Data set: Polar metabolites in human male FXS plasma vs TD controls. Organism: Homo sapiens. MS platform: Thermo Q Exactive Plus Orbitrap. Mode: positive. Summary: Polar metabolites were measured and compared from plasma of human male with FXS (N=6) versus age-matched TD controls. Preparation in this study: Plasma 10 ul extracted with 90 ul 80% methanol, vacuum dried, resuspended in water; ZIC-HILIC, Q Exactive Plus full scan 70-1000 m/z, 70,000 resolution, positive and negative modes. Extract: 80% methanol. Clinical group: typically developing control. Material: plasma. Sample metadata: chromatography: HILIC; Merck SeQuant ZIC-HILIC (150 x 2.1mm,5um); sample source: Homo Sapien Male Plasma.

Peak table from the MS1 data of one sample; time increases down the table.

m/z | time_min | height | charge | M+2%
102.103 | 0.12 | 4.9e4 | - | -
156.102 | 0.15 | 3.7e4 | - | -
193.108 | 0.17 | 5.1e4 | - | -
224.103 | 0.17 | 4.1e4 | - | -
438.378 | 0.19 | 4.1e4 | - | -
87.044 | 0.19 | 3.2e4 | - | -
178.133 | 0.22 | 7.9e4 | - | -
339.311 | 0.22 | 3.5e4 | - | -
177.113 | 0.24 | 4.2e4 | - | -
82.066 | 0.24 | 4.0e4 | - | -
142.123 | 0.24 | 3.5e4 | - | -
222.098 | 0.24 | 3.3e4 | - | -
225.087 | 0.27 | 4.6e4 | - | -
223.064 | 0.27 | 4.4e4 | - | -
212.084 | 0.27 | 4.0e4 | - | -
142.106 | 0.27 | 3.8e4 | - | -
83.050 | 0.27 | 3.0e4 | - | -
177.134 | 0.29 | 4.5e4 | - | -
169.068 | 0.29 | 3.8e4 | - | -
118.091 | 0.32 | 1.0e5 | - | -
205.108 | 0.32 | 3.9e4 | - | -
388.253 | 0.32 | 3.8e4 | - | -
164.070 | 0.32 | 3.7e4 | - | -
146.092 | 0.34 | 3.8e4 | - | -
369.428 | 0.36 | 5.9e4 | - | -
170.092 | 0.36 | 4.9e4 | - | -
157.061 | 0.36 | 3.6e4 | - | -
191.092 | 0.36 | 3.0e4 | - | -
178.114 | 0.39 | 6.4e4 | - | -
168.138 | 0.39 | 3.5e4 | - | -
315.017 | 0.41 | 6.9e4 | - | -
223.165 | 0.41 | 4.9e4 | - | -
195.076 | 0.41 | 4.8e4 | - | -
245.149 | 0.41 | 4.5e4 | - | -
239.211 | 0.41 | 4.4e4 | - | -
200.139 | 0.41 | 3.5e4 | - | -
127.087 | 0.44 | 4.3e5 | - | -
91.055 | 0.44 | 2.5e5 | - | -
220.108 | 0.44 | 5.0e4 | - | -
284.196 | 0.44 | 4.7e4 | - | -
